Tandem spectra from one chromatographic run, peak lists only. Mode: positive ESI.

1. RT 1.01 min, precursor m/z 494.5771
strong (>30%): 226.9492 242.2823
medium (5-30%): 158.9619 270.3132 271.3141 294.9372 355.1603 362.9213 491.2961 491.4019

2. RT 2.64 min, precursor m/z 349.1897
strong (>30%): 147.0884 193.9975 213.8874 234.9949 269.1423 278.0710 278.1573 290.9920 304.2932 311.0237

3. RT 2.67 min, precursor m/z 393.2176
strong (>30%): 149.0219 198.8985 215.0094 249.0504 265.0576 267.1224 280.1490 307.1361 327.3719 347.1786

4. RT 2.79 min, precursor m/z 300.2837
strong (>30%): 123.1221 139.0615 140.1439 159.0029 162.9726 180.9848 219.0937 239.2329 240.9831 257.2460

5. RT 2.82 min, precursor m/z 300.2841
strong (>30%): 140.1428 209.1494 240.9868
medium (5-30%): 119.0881 228.1445 245.0965 257.2477 264.2361 269.1270 291.7628

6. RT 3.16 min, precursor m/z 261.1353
strong (>30%): 149.0816 161.0954 175.0173 179.9650 184.0246 203.1046 225.1508 242.1790 257.2422 259.1802

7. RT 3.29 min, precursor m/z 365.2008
strong (>30%): 207.0971 261.1451 319.1498
medium (5-30%): 184.0867 189.1108 208.1030 238.2062 301.1383 331.1798 365.2030

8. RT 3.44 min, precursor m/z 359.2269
strong (>30%): 147.1174 357.2039
medium (5-30%): 111.0447 123.1222 171.1039 223.0683 238.1848 316.2119 342.2108 356.4348

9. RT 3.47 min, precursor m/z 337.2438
strong (>30%): 127.0752 171.1167 197.1267 215.1411 283.2023 301.2137
medium (5-30%): 127.1090 191.1434 216.1448 265.1917

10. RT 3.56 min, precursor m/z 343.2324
strong (>30%): 113.0292 115.0184 163.0593 164.0723 187.0720 203.1058 213.9748 243.2210 269.1558 341.2062

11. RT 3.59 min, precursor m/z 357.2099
strong (>30%): 151.1104 235.1078 243.1310 277.1756 288.9169 316.3110 317.3029 341.2076 355.1797 355.2715

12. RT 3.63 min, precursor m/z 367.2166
strong (>30%): 207.0983 279.1162 333.2007
medium (5-30%): 195.0985 208.0981 219.0913 221.1128 364.8547 365.1451 365.1747

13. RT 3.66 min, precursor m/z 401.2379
strong (>30%): 199.0702 280.9264 302.9828 315.1798 341.2063 356.1725 359.2197 384.0615 399.2152 399.3185

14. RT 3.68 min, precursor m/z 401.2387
strong (>30%): 341.2065 342.2054 399.2104
medium (5-30%): 101.0057 137.1461 177.0838 263.1332 276.3016 351.1117 353.1658

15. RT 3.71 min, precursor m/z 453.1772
strong (>30%): 169.9569 204.0625 215.9589 274.0793 301.2178 313.1999 375.2062 389.2027 450.0867 451.2148

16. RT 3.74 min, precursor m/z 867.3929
strong (>30%): 453.1672 454.1698
medium (5-30%): 437.1946 455.1673
weak (<5%): 438.1914 456.1699 459.2326

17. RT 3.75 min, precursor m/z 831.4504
strong (>30%): 437.1912
medium (5-30%): 438.1949 439.1962 453.1567
weak (<5%): 135.0819 178.0559 242.2071 417.2131 506.5222 630.7127

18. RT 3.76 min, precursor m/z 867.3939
strong (>30%): 453.1648
medium (5-30%): 437.1890 454.1704 455.1691
weak (<5%): 456.1683

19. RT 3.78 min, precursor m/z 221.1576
strong (>30%): 107.0832 109.0618 139.9526 153.0419 161.1561 162.9715 169.0785 171.1136 179.1356 183.1321

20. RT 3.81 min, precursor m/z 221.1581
strong (>30%): 59.9807 123.0825 135.0818 147.0522 161.1321 162.9728 179.1424 179.9523 191.0839 219.1288

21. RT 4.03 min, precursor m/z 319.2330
strong (>30%): 127.1089 145.1013 171.1111 191.1362 197.1309 215.1413 243.1762 283.2056 301.2124 317.2074

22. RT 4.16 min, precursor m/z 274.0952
strong (>30%): 139.1349
medium (5-30%): 136.9740 140.1408 149.9630 160.1079 185.0932 195.0996 214.9196 235.1221 243.0728

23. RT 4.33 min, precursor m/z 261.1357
strong (>30%): 135.1160 189.1249 203.1013 227.1836 243.1733 245.1852 259.0771 259.1228 259.1645 259.2767

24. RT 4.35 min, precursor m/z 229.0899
strong (>30%): 151.0350
medium (5-30%): 79.1070 137.0600 152.9879 168.0735 184.9466 205.0050 221.0546 227.1114 227.1458

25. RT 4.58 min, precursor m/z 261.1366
strong (>30%): 81.9880 156.1028 158.1135 169.0889 193.9032 218.8672 220.0171 259.0362 259.1322 259.2805

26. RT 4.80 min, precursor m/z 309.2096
strong (>30%): 149.0926 165.0486 235.1299 291.1888
medium (5-30%): 135.0787 150.0976 166.0946 195.1012 236.1365 251.1986

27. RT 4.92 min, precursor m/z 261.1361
strong (>30%): 134.9526 143.1352 175.1152 218.0792 221.1585 229.0715 249.0541 256.1458 259.0858 259.2820

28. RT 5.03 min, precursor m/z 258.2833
strong (>30%): 123.1180 129.0714 144.1490 189.1595 199.1404 211.0534 212.8644 239.1875 240.2661 256.2596

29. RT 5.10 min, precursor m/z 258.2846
strong (>30%): 135.0795 147.0473 148.1281 159.0030 197.9760 207.1704 214.9481 224.1485 224.9686 256.2613

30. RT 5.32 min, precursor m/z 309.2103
strong (>30%): 179.0657
medium (5-30%): 149.1279 180.0725 217.0016 235.1293 242.1142 250.9103 284.1274 307.1797 307.2243

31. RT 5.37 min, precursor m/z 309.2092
strong (>30%): 179.0670
medium (5-30%): 106.1032 172.0210 229.0743 268.9442 274.1325 275.2112 288.1778 290.8802 291.1904

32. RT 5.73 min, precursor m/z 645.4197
strong (>30%): 207.0975 247.1299 335.2194
medium (5-30%): 195.0985 248.1340 317.2084 318.2108 333.1743 336.2216 349.1454

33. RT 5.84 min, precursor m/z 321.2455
strong (>30%): 129.0937 158.1784 193.1499 206.1249 226.9611 301.2153 303.1240 318.6725 319.1376 319.2233

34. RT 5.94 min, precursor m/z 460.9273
strong (>30%): 183.9967 255.9497 257.9483 458.9176 459.3314
medium (5-30%): 132.9731 185.9954 272.9717 422.9381 424.9398

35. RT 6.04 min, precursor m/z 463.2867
strong (>30%): 257.9436 265.1776 351.2123 363.0977 389.7136 437.1761 447.2625 452.2854 460.2864 460.9083

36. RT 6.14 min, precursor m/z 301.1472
strong (>30%): 95.0844 131.0846 164.9709 188.1569 240.1176 245.0741 259.2797 273.1873 285.2139 299.1912

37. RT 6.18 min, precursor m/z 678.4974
strong (>30%): 235.0349 343.1140 353.1064 379.1703 419.1697 424.9005 597.3283 605.4205 658.4119 661.4658

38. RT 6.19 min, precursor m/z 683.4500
strong (>30%): 122.1636 140.0681 302.1378 371.1630 419.1890 425.0685 542.6660 604.3481 662.4485 680.8608

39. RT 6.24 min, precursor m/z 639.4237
strong (>30%): 78.9955 109.0654 207.1190 275.1415 297.1043 358.2934 401.1312 505.1298 597.1426 636.4580

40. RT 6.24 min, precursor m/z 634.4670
strong (>30%): 175.0938 247.2039 291.2314 292.2359 308.9982 317.2461 362.9118 371.2627 374.8030 617.4296

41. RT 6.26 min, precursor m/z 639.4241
strong (>30%): 140.0868 199.0895 199.1260 292.1236 423.1744 447.2414 484.9294 515.3123 635.4557 636.4486

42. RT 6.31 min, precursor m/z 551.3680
strong (>30%): 98.0374 143.0683 271.1515 323.0828 337.2278 369.1373 457.9024 465.2408 479.6755 526.7010

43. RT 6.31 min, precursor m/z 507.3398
strong (>30%): 139.0780 208.0279 231.1300 233.1131 243.1255 311.0270 393.9170 421.2245 422.2129 463.7857

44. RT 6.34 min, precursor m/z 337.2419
strong (>30%): 177.1237
medium (5-30%): 165.0874 166.0938 176.1160 178.1254 195.0965 195.1290 207.0993 278.2426 319.2214

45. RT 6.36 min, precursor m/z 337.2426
strong (>30%): 177.1242
medium (5-30%): 166.0956 178.1266 195.0955 279.2277 319.2213 335.1897
weak (<5%): 167.0982 176.1111 261.2137

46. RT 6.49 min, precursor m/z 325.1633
strong (>30%): 267.2086 268.2148
medium (5-30%): 131.0854 173.1310 180.0689 183.1142 209.1333 211.1475 225.1637 322.6504

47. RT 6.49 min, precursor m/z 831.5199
strong (>30%): 367.2241 427.2435
medium (5-30%): 285.2184 307.2045 368.2261 428.2465
weak (<5%): 429.2485

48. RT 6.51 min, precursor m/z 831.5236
strong (>30%): 367.2231 427.2439
medium (5-30%): 368.2250 428.2469 429.2492
weak (<5%): 267.2057 307.2012 369.2275

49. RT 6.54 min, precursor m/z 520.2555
strong (>30%): 164.0648 167.0019 265.1616 319.1494 343.2723 432.2426 454.8588 460.8421 463.1865 518.3081

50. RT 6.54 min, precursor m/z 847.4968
strong (>30%): 443.2191 444.2206
medium (5-30%): 273.1481 299.2320 355.1887 367.2265 383.1960 427.2440 441.2219 445.2179

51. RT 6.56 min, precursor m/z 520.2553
strong (>30%): 175.0993 257.0959 288.0732 325.2226 419.1682 425.2453 468.0267 479.0054 517.3782 518.3658

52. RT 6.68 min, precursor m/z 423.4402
strong (>30%): 140.1448 172.0917 220.9307 239.1354 246.1073 296.2000 367.2226 403.2092 419.7433 421.7110

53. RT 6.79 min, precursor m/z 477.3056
strong (>30%): 101.0018 129.9910 133.9809 208.0885 274.1746 341.8247 406.2485 461.3207 468.3106 475.2990

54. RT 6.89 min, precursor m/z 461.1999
strong (>30%): 356.1157
medium (5-30%): 357.1201 358.1179
weak (<5%): 159.1187 389.2151 428.2160

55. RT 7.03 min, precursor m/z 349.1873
strong (>30%): 176.0456 213.1340 261.9237 264.9084 266.1635 300.9070 305.2449 307.1918 326.0515 346.3503

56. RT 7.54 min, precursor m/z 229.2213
strong (>30%): 97.0991 103.0753 111.0803 117.0880 145.1192 159.1335 173.1492 186.9547 191.1755 227.0841

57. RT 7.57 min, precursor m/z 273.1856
strong (>30%): 212.2076 230.2169
medium (5-30%): 113.0990 173.0744 211.2122 211.9939 221.1848 229.2134 231.2171 271.3057

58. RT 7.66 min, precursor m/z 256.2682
strong (>30%): 116.1041 122.0975 125.0956 135.1166 147.1126 205.1959 214.9162 226.0987 237.2214 240.1416

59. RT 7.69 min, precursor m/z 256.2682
strong (>30%): 119.0206 167.9779 187.0229 187.0692 189.1629 194.1389 223.2080 230.2323 237.1385 254.1601

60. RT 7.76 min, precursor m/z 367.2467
strong (>30%): 172.1134 310.1226 311.1245 338.1138 365.1248
medium (5-30%): 250.0504 277.7658 282.9243 287.8702 365.2650

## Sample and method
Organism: Cyanobacteria
MS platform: maXis
Preparation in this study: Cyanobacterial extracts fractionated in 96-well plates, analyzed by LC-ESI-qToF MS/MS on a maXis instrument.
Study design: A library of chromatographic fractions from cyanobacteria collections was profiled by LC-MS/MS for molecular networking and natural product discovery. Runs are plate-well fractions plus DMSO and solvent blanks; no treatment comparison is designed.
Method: LC-ESI-qToF MS/MS, maXis
Project: Cyanobacteria
